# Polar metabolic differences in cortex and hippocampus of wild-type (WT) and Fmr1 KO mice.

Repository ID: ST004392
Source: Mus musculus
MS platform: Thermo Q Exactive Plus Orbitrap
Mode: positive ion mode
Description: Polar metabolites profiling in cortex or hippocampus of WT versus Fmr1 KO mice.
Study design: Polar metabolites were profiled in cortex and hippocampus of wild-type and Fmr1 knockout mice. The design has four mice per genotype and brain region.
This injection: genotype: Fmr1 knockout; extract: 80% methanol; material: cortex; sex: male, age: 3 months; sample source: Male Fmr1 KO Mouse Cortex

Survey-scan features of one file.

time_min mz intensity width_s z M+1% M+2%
4.83 252.048 8.7e4 24 - - -
4.83 98.072 7.8e4 14 - - -
4.83 120.094 6.8e4 14 - - -
4.83 166.108 5.9e4 12 - - -
4.83 340.393 5.4e4 16 - - -
4.83 222.116 5.3e4 9 - - -
4.83 192.138 4.6e4 22 - - -
4.85 146.980 5.3e5 6 - - -
4.85 226.082 2.7e5 19 - - -
4.85 181.053 2.5e5 22 - - -
4.85 227.970 1.9e5 17 - - -
4.85 585.303 1.7e5 14 1 35 -
4.85 317.181 1.6e5 27 - - -
4.85 167.083 1.6e5 17 - - -
4.85 449.009 1.3e5 17 - - -
4.85 210.050 1.2e5 36 - - -
4.85 146.081 1.2e5 55 - - -
4.85 163.042 1.1e5 23 - - -
4.85 204.087 1.1e5 23 - - -
4.85 103.956 1.0e5 7 - - -
4.85 138.103 1.0e5 14 - - -
4.85 208.133 3.9e4 6 - - -
4.87 131.049 6.3e5 17 1 10 -
4.87 149.060 5.8e5 17 1 10 -
4.87 267.058 5.7e5 17 1 14 -
4.87 138.055 4.7e5 14 - - -
4.87 245.077 4.5e5 22 - - -
4.87 107.049 3.4e5 22 - - -
4.87 190.014 2.3e5 17 - - -
4.87 227.139 2.0e5 50 - - -
4.87 497.131 1.5e5 17 - - -
4.87 93.070 1.4e5 16 - - -
4.87 168.032 1.1e5 23 - - -
4.87 119.073 9.1e4 16 - - -
4.87 710.136 8.2e4 20 - - -
4.87 349.050 8.2e4 19 - - -
4.87 689.157 6.9e4 16 - - -
4.87 941.471 6.7e4 10 - - -
4.87 354.127 5.3e4 12 - - -
4.87 520.159 5.3e4 16 - - -
4.90 456.065 3.3e5 16 - - -
4.90 519.114 3.3e5 14 - - -
4.90 308.091 1.8e5 32 - - -
4.90 175.108 1.6e5 30 - - -
4.90 231.170 1.5e5 36 - - -
4.90 374.105 1.5e5 19 - - -
4.90 283.129 1.4e5 17 - - -
4.90 269.074 1.2e5 14 - - -
4.90 144.081 9.9e4 10 - - -
4.90 190.086 9.3e4 22 - - -
4.90 193.095 7.8e4 27 - - -
4.90 79.055 4.9e4 13 - - -
4.92 120.076 3.2e5 16 - - -
4.92 211.996 3.1e5 17 - - -
4.92 121.078 1.8e5 13 - - -
4.92 212.105 1.1e5 13 - - -
4.92 126.091 7.6e4 42 - - -
4.92 77.039 6.8e4 12 - - -
4.92 529.345 6.5e4 10 - - -
4.95 468.065 1.2e5 20 - - -
4.95 362.085 1.2e5 20 - - -
4.95 203.103 1.2e5 41 - - -
4.95 535.088 1.0e5 14 - - -
4.95 761.586 9.9e4 42 - - -
4.95 105.070 9.8e4 30 - - -
4.95 223.996 9.0e4 23 - - -
4.95 105.074 7.7e4 55 - - -
4.95 121.065 7.7e4 16 - - -
4.95 271.143 7.5e4 14 - - -
4.95 518.117 7.5e4 14 - - -
4.95 479.051 7.2e4 19 - - -
4.95 137.107 6.3e4 17 - - -
4.97 301.139 2.1e5 22 - - -
4.97 202.014 1.4e5 19 - - -
4.97 182.048 1.2e5 27 - - -
4.97 730.201 1.1e5 16 - - -
4.97 328.150 9.2e4 45 - - -
4.97 551.318 8.3e4 22 - - -
4.97 129.048 7.7e4 9 - - -
4.97 120.089 7.1e4 14 - - -
4.97 109.101 6.9e4 40 - - -
4.97 330.073 6.1e4 20 - - -
4.97 229.118 5.4e4 9 - - -
4.99 144.066 6.4e5 32 - - -
4.99 122.081 3.3e5 39 - - -
4.99 246.145 2.8e5 30 - - -
4.99 148.090 2.2e5 16 - - -
4.99 371.032 1.1e5 23 - - -
4.99 156.077 9.3e4 29 - - -
4.99 96.008 9.1e4 22 - - -
4.99 83.050 8.9e4 35 - - -
4.99 159.084 7.5e4 33 - - -
4.99 332.144 6.4e4 14 - - -
4.99 152.038 6.1e4 13 - - -
5.02 330.059 2.2e5 36 - - -
5.02 171.100 1.1e5 27 - - -
5.02 72.045 1.1e5 52 - - -
5.02 256.064 7.8e4 10 - - -
5.02 272.160 7.4e4 14 - - -
5.02 147.076 5.6e4 12 - - -
5.02 136.086 5.0e4 40 - - -
5.04 784.399 1.9e5 10 - - -
5.04 255.145 1.5e5 32 - - -
5.04 289.040 1.5e5 36 - - -
5.04 533.109 1.3e5 22 - - -
5.04 339.163 1.2e5 30 - - -
5.04 115.050 6.6e4 13 - - -
5.04 142.063 5.6e4 13 - - -
5.07 119.035 5.6e5 9 - - -
5.07 111.056 9.3e4 55 - - -
5.07 334.113 8.8e4 26 - - -
5.07 161.096 8.6e4 50 - - -
5.07 502.334 8.2e4 36 - - -
5.07 189.073 4.9e4 10 - - -
5.09 114.055 6.1e5 37 - - -
5.09 240.109 2.2e5 23 - - -
5.09 269.124 1.6e5 40 - - -
5.09 430.302 1.4e5 29 - - -
5.09 154.086 8.2e4 36 - - -
5.09 175.131 7.2e4 13 - - -
5.09 171.116 6.7e4 14 - - -
5.09 145.134 6.4e4 10 - - -
5.11 139.098 5.4e5 17 - - -
5.11 139.061 1.7e5 21 - - -
5.11 401.250 1.4e5 39 - - -
5.11 243.185 9.3e4 23 - - -
5.11 148.060 8.1e4 11 - - -
5.11 122.071 5.7e4 16 - - -
5.14 137.033 3.6e5 10 - - -
5.14 137.059 2.4e5 14 - - -
5.14 283.140 2.3e5 42 - - -
5.14 87.100 1.4e5 10 - - -
5.14 144.138 1.2e5 23 - - -
5.14 269.211 1.1e5 99 - - -
5.14 286.237 6.5e4 14 - - -
5.14 241.148 5.5e4 10 - - -
5.16 110.035 7.0e5 21 - - -
5.16 137.030 4.9e5 7 - - -
5.16 137.064 3.2e5 13 - - -
5.16 137.097 2.0e5 10 - - -
5.16 127.123 1.7e5 16 - - -
5.16 80.050 1.2e5 55 - - -
5.16 122.035 1.0e5 21 - - -
5.16 140.071 1.0e5 40 - - -
5.16 157.133 9.8e4 50 - - -
5.16 140.011 7.2e4 10 - - -
5.16 159.149 6.7e4 14 - - -
5.19 85.029 6.4e5 9 - - -
5.19 137.056 3.0e5 19 - - -
5.19 455.187 1.6e5 10 - - -
5.19 120.066 1.5e5 36 - - -
5.19 224.114 1.0e5 10 - - -
5.19 147.065 7.9e4 29 - - -
5.21 364.136 1.8e5 14 - - -
5.21 183.074 9.0e4 19 - - -
5.21 120.090 7.1e4 13 - - -
5.23 284.135 6.3e5 21 1 17 -
5.23 228.098 5.4e5 21 - - -
5.23 273.084 5.4e5 17 - - -
5.23 181.010 3.4e5 17 - - -
5.23 205.119 2.6e5 24 - - -
5.23 94.040 2.3e5 17 - - -
5.23 120.102 9.6e4 33 - - -
5.23 316.102 7.5e4 24 - - -
5.23 132.089 5.4e4 10 - - -
5.23 120.039 5.0e4 10 - - -
5.26 72.081 4.5e5 67 - - -
5.26 183.107 2.3e5 14 - - -
5.26 681.947 1.9e5 7 - - -
5.26 160.025 1.7e5 26 - - -
5.26 208.098 1.5e5 13 - - -
5.26 280.162 1.1e5 13 - - -
5.26 83.050 5.1e4 9 - - -
5.28 104.107 4.3e5 16 - - -
5.28 205.120 3.0e5 11 - - -
5.28 136.993 2.7e5 13 - - -
5.28 120.019 1.6e5 17 - - -
5.30 204.153 3.4e5 11 - - -
5.30 258.108 1.4e5 27 - - -
5.30 111.044 1.3e5 86 - - -
5.30 233.113 9.9e4 21 - - -
5.30 209.092 9.4e4 17 - - -
5.30 162.079 8.6e4 18 - - -
5.30 196.983 8.5e4 10 - - -
5.30 328.096 8.4e4 34 - - -
5.30 188.092 8.2e4 32 - - -
5.30 122.097 7.7e4 18 - - -
5.30 192.060 7.1e4 11 - - -
5.33 182.165 2.1e5 31 - - -
5.33 169.097 1.7e5 23 - - -
5.35 243.170 4.5e5 27 - - -
5.35 126.066 2.5e5 18 - - -
5.35 152.071 1.9e5 26 - - -
5.35 269.143 1.6e5 20 - - -
5.35 98.072 7.0e4 13 - - -
5.35 232.191 6.5e4 13 - - -
5.38 205.120 4.6e5 11 - - -
5.38 130.032 2.4e5 223 - - -
5.38 417.376 1.2e5 21 - - -
5.40 109.076 7.2e4 17 - - -
